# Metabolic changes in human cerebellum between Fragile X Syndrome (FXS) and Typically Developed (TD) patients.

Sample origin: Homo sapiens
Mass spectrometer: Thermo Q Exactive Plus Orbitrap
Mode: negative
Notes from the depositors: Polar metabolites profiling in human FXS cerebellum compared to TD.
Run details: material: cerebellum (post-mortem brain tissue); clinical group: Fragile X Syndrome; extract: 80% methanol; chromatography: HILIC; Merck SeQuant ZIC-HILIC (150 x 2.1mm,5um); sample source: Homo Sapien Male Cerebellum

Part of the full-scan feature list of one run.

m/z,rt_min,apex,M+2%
91.039,5.16,5.2e5,-
130.086,5.16,3.3e5,-
80.964,5.16,2.9e5,-
94.979,5.18,5.4e5,-
129.091,5.18,4.8e5,-
157.012,5.18,3.5e5,-
160.061,5.18,2.8e5,-
89.023,5.25,1.1e8,1
166.053,5.25,1.1e6,-
203.103,5.25,9.3e5,-
129.091,5.25,5.0e5,-
87.008,5.25,2.8e5,-
187.041,5.25,2.5e5,-
146.024,5.25,2.4e5,-
303.029,5.25,2.4e5,-
114.933,5.28,2.3e5,-
89.023,5.30,8.4e7,-
106.040,5.30,8.3e5,-
244.130,5.30,5.4e5,1
134.894,5.32,7.7e5,-
100.932,5.32,2.3e5,-
130.086,5.35,7.8e6,-
129.091,5.35,5.1e5,-
89.026,5.35,3.0e5,-
166.053,5.40,1.2e6,-
178.902,5.40,5.4e5,-
146.965,5.42,8.2e5,-
161.913,5.42,5.6e5,-
89.023,5.47,8.2e6,-
134.894,5.47,5.1e5,-
129.091,5.54,5.3e5,-
237.088,5.57,3.0e5,-
317.008,5.60,4.5e5,2
217.083,5.62,1.8e6,-
93.033,5.62,1.2e6,-
129.038,5.62,4.6e5,-
267.074,5.64,7.3e6,-
106.040,5.64,1.7e6,-
135.030,5.64,1.2e6,-
107.035,5.64,5.7e5,-
115.075,5.64,4.7e5,-
109.040,5.64,3.7e5,-
145.051,5.64,3.2e5,-
128.034,5.71,9.8e6,-
227.960,5.71,1.2e6,2
330.069,5.71,3.2e5,-
134.894,5.74,4.9e5,-
145.051,5.74,2.9e5,-
94.979,5.76,5.7e5,-
80.964,5.78,2.7e5,-
148.043,5.81,1.1e6,-
134.894,5.81,5.0e5,-
203.082,5.83,1.4e6,-
144.029,5.86,2.4e5,-
126.019,5.88,2.4e5,-
80.964,5.91,2.5e5,-
89.023,5.93,1.8e6,-
134.894,5.93,4.6e5,-
144.029,5.95,5.3e5,-
107.035,5.95,3.4e5,-
192.033,5.95,2.4e5,-
159.077,6.00,4.7e5,-
166.053,6.03,1.2e6,-
146.045,6.05,6.6e5,-
124.990,6.08,3.4e6,5
134.894,6.08,4.8e5,-
189.040,6.10,9.6e5,-
94.979,6.10,6.3e5,-
106.040,6.13,1.1e6,-
242.078,6.13,2.9e5,2
129.091,6.15,5.2e5,-
283.079,6.15,3.0e5,-
115.075,6.22,4.3e5,-
143.107,6.22,3.0e5,-
80.964,6.22,2.6e5,-
163.060,6.25,7.8e5,-
106.040,6.30,1.3e6,-
107.035,6.30,4.0e5,-
145.051,6.30,2.4e5,-
243.062,6.32,1.6e6,2
115.075,6.32,4.2e5,-
189.087,6.32,3.1e5,-
150.041,6.34,2.7e5,-
117.927,6.37,5.6e5,-
94.979,6.39,5.5e5,-
151.025,6.47,6.6e6,-
214.021,6.47,2.7e5,-
250.951,6.49,1.3e6,-
134.894,6.49,4.7e5,-
116.071,6.54,1.8e6,-
94.979,6.56,5.6e5,-
152.995,6.59,9.4e5,-
282.085,6.66,7.1e5,-
166.053,6.69,1.1e6,-
258.182,6.69,4.8e5,-
134.894,6.69,4.5e5,-
114.933,6.69,2.6e5,-
90.932,6.71,2.6e5,-
106.040,6.73,6.2e5,-
80.964,6.76,2.9e5,-
114.055,6.78,7.2e5,-
134.894,6.83,4.7e5,-
245.114,6.83,3.3e5,-
254.015,6.83,3.2e5,-
117.927,6.86,5.2e5,-
179.055,6.86,3.2e5,-
116.927,6.88,4.6e6,-
180.066,6.88,2.8e6,-
149.045,6.88,3.8e5,-
250.987,6.88,3.5e5,-
151.060,6.90,1.3e6,-
259.130,6.90,8.2e5,1
129.091,6.90,5.7e5,-
143.107,6.90,2.9e5,-
105.018,6.93,3.3e5,-
121.028,6.93,2.5e5,-
134.894,6.95,4.2e5,-
194.905,6.98,6.6e5,-
94.979,6.98,6.5e5,-
216.099,6.98,3.7e5,-
80.964,6.98,2.6e5,-
90.932,7.00,2.9e5,-
115.075,7.03,4.5e5,-
143.107,7.03,2.7e5,-
175.072,7.05,3.5e5,-
283.079,7.10,2.9e5,2
132.029,7.12,2.9e5,-
80.964,7.12,2.5e5,-
144.029,7.15,2.7e5,-
135.029,7.20,8.0e6,1
144.029,7.20,3.9e5,-
383.115,7.22,2.3e5,4
94.979,7.27,5.6e5,-
167.020,7.29,2.4e6,-
89.023,7.29,1.1e6,-
165.005,7.29,4.6e5,-
90.932,7.29,3.0e5,-
80.964,7.29,2.5e5,-
121.028,7.29,2.4e5,-
266.947,7.32,5.4e5,-
94.979,7.37,5.7e5,-
136.891,7.39,5.0e5,-
78.917,7.41,2.3e5,-
244.167,7.42,4.6e5,-
245.043,7.44,9.0e5,2
180.841,7.46,2.9e5,-
178.843,7.46,2.8e5,-
96.968,7.49,1.0e6,-
260.998,7.49,2.3e5,-
129.091,7.51,5.2e5,-
163.839,7.51,2.8e5,-
134.894,7.56,2.1e7,-
136.891,7.56,7.3e6,-
181.071,7.56,4.4e6,1
217.048,7.56,3.6e6,36
135.894,7.56,2.3e6,-
137.891,7.56,8.1e5,-
155.865,7.56,8.0e5,-
226.996,7.56,6.0e5,2
98.966,7.56,5.8e5,-
162.842,7.56,2.3e5,-
96.968,7.58,1.5e6,-
153.868,7.58,1.2e6,-
132.899,7.58,1.1e6,-
165.836,7.58,4.1e5,-
174.839,7.58,2.6e5,-
172.842,7.58,2.4e5,-
164.839,7.58,2.3e5,-
247.040,7.61,2.6e5,-
94.979,7.68,5.3e5,-
290.088,7.68,2.4e5,1
115.075,7.71,4.0e5,-
166.053,7.73,7.4e5,-
90.932,7.73,2.8e5,-
116.927,7.76,4.4e6,-
114.933,7.76,2.3e5,-
194.905,7.78,5.0e5,-
117.927,7.80,5.4e5,-
254.015,7.80,4.5e5,2
115.075,7.80,4.3e5,-
302.073,7.80,2.9e5,-
308.099,7.81,1.2e6,-
106.040,7.83,5.8e5,-
118.050,7.88,1.0e6,-
245.114,7.88,5.0e5,-
134.894,7.88,3.2e5,-
146.024,7.88,2.6e5,-
80.964,7.88,2.5e5,-
88.039,7.90,2.5e6,-
94.979,7.90,6.0e5,-
191.067,7.90,3.7e5,-
106.040,7.92,5.4e5,-
88.039,7.95,8.1e6,-
129.091,7.95,5.7e5,-
154.061,7.95,2.3e5,-
195.050,7.97,2.6e6,2
283.114,7.98,8.6e5,-
143.107,8.00,2.8e5,-
152.043,8.00,2.3e5,-
165.040,8.02,1.4e7,-
130.061,8.02,1.3e7,-
229.987,8.02,4.8e5,-
88.039,8.04,1.7e7,-
171.005,8.04,4.4e6,-
387.165,8.04,3.2e6,3
197.021,8.04,8.6e5,-
106.040,8.04,7.1e5,-
261.132,8.04,4.5e5,-
318.096,8.05,4.8e6,2
256.096,8.05,1.1e6,-
127.050,8.07,2.7e5,-
112.050,8.09,1.8e6,-
175.024,8.09,7.1e5,-
129.018,8.09,2.3e5,-
231.098,8.14,9.9e5,2
298.113,8.14,2.9e5,5
93.033,8.16,1.2e6,-
346.056,8.16,1.1e6,-
100.932,8.16,5.2e5,-
107.035,8.16,3.7e5,-
121.028,8.16,2.9e5,-
402.165,8.17,3.2e5,-
202.071,8.19,7.0e5,-
182.986,8.19,5.5e5,-
313.113,8.19,2.7e5,-
173.008,8.19,2.3e5,-
337.089,8.19,2.4e5,-
129.091,8.21,5.7e5,-
200.997,8.21,5.4e5,-
244.987,8.21,3.6e5,-
115.919,8.21,3.3e5,-
167.043,8.21,2.7e5,-
319.078,8.21,2.5e5,2
145.061,8.24,2.2e7,1
106.040,8.24,1.5e6,-
146.064,8.24,1.2e6,-
127.050,8.24,1.1e6,-
107.035,8.24,6.0e5,-
166.053,8.24,4.9e5,-
109.039,8.24,3.7e5,-
165.018,8.24,3.3e5,-
132.056,8.24,3.3e5,-
292.059,8.24,2.9e5,6
131.045,8.24,2.3e5,-
93.033,8.26,1.1e6,-
129.091,8.28,5.5e5,-
271.004,8.28,5.5e5,-
115.002,8.28,4.7e5,-
316.034,8.28,3.1e5,6
275.950,8.28,2.6e5,-
91.021,8.28,2.3e5,-
274.950,8.29,2.4e6,-
249.022,8.29,9.6e5,-
175.024,8.31,3.2e7,1
124.006,8.31,2.3e7,5
300.040,8.31,2.4e6,5
218.067,8.31,9.6e5,-
351.057,8.31,7.4e5,3
174.016,8.31,6.5e5,-
115.075,8.31,5.0e5,-
256.939,8.31,3.0e5,-
79.956,8.31,2.5e5,-
87.007,8.33,4.4e5,-
129.018,8.33,4.1e5,-
94.979,8.36,7.9e5,-
90.932,8.36,2.4e5,-
254.015,8.40,5.0e5,-
223.932,8.41,2.6e5,-
94.979,8.43,8.0e5,-
131.045,8.43,4.6e5,-
166.053,8.48,5.5e5,-
188.056,8.53,5.7e6,1
161.045,8.53,1.1e6,-
106.040,8.53,8.7e5,-
117.927,8.53,4.5e5,-
93.033,8.60,1.2e6,-
287.982,8.60,7.7e5,-
129.091,8.60,6.0e5,-
134.894,8.60,2.9e5,-
194.905,8.62,6.8e5,-
106.040,8.62,5.7e5,-
104.034,8.62,4.2e5,-
102.055,8.65,1.2e6,-
121.028,8.65,2.8e5,-
80.964,8.65,2.6e5,-
128.034,8.67,1.7e6,-
406.002,8.67,6.5e5,5
130.050,8.67,3.2e5,-
146.024,8.67,2.5e5,-
306.077,8.68,6.1e6,5
183.970,8.69,1.9e6,3
201.981,8.69,7.7e5,-
115.075,8.69,4.8e5,-
245.971,8.70,2.5e6,-
313.974,8.72,2.0e6,3
93.033,8.72,1.1e6,-
521.133,8.72,3.8e5,7
74.023,8.72,2.9e5,-
382.101,8.72,2.8e5,3
315.081,8.72,2.6e5,3
114.018,8.74,4.1e5,-
174.030,8.74,3.4e5,-
156.029,8.74,3.4e5,-
429.105,8.75,3.9e5,4
146.045,8.77,3.3e7,1
214.048,8.77,1.4e7,1
168.027,8.77,3.4e5,-
349.019,8.77,2.4e5,-
128.034,8.79,2.8e6,-
102.055,8.79,2.0e6,-
89.023,8.79,8.5e5,-
88.039,8.79,8.3e5,-
129.091,8.79,6.6e5,-
219.976,8.79,3.0e5,-
174.032,8.81,9.1e5,-
156.029,8.81,5.0e5,-
273.966,8.84,3.7e6,-
114.018,8.84,9.2e5,-
96.968,8.84,5.2e5,-
173.966,8.84,2.6e5,-
78.958,8.84,2.3e5,-
93.033,8.86,1.2e6,-
175.037,8.86,5.2e5,-
174.040,8.89,1.4e8,1
130.050,8.89,4.7e6,-
88.039,8.89,1.3e6,-
244.059,8.89,7.0e5,4
156.029,8.89,6.0e5,-
182.058,8.89,5.3e5,-
274.966,8.89,3.5e5,-
132.029,8.91,4.1e6,-
114.018,8.91,1.0e6,-
89.023,8.91,9.4e5,-
112.039,8.91,4.1e5,-
115.002,8.91,4.0e5,-
371.071,8.91,3.9e5,3
174.046,8.93,7.3e5,-
146.024,8.93,2.5e5,-
216.135,8.96,4.3e5,-
132.029,9.01,6.3e6,1
205.960,9.01,1.2e6,41
558.065,9.01,3.1e5,-
91.021,9.01,2.3e5,-
239.115,9.03,1.4e6,-
94.979,9.03,7.2e5,-
115.075,9.03,4.8e5,-
143.107,9.03,3.1e5,-
80.964,9.03,2.3e5,-
231.955,9.05,3.8e5,-
171.006,9.08,6.6e5,-
217.083,9.08,5.8e5,-
339.040,9.08,2.5e5,-
273.038,9.13,2.9e5,3
232.939,9.15,2.8e5,-
106.040,9.18,5.4e5,-
90.932,9.18,2.7e5,-
133.013,9.20,3.3e6,1
89.023,9.20,1.0e6,-
129.091,9.20,5.8e5,-
121.028,9.20,2.5e5,-
487.101,9.21,2.4e5,4
117.018,9.27,4.6e6,1
147.029,9.27,7.7e5,-
90.932,9.27,3.2e5,-
116.927,9.30,4.5e6,-
134.894,9.32,2.9e5,-
606.076,9.32,2.5e5,5
146.024,9.32,2.4e5,-
166.053,9.35,5.0e5,-
258.039,9.35,2.5e5,-
90.932,9.40,3.6e5,-
106.040,9.42,7.0e5,-
166.053,9.44,4.3e5,-
274.105,9.44,2.5e5,-
202.119,9.49,2.7e5,-
78.958,9.52,4.2e5,-
232.130,9.55,3.6e5,-
281.031,9.55,2.3e5,-
140.011,9.57,3.3e6,-
233.078,9.57,4.4e5,-
239.937,9.57,3.9e5,-
90.932,9.59,2.9e5,-
106.040,9.62,1.0e6,-
107.035,9.62,4.0e5,-
109.040,9.62,2.9e5,-
145.051,9.62,2.6e5,-
83.024,9.62,2.5e5,-
114.933,9.66,2.6e5,-
195.905,9.66,2.5e5,-
116.927,9.69,5.4e6,-
194.905,9.69,1.5e6,-
117.928,9.69,6.5e5,-
96.968,9.71,5.1e6,-
219.062,9.71,4.5e5,-
106.040,9.74,9.3e5,-
89.023,9.74,8.2e5,-
163.024,9.74,5.5e5,-
115.075,9.74,4.7e5,-
432.985,9.74,4.3e5,5
279.981,9.74,3.2e5,-
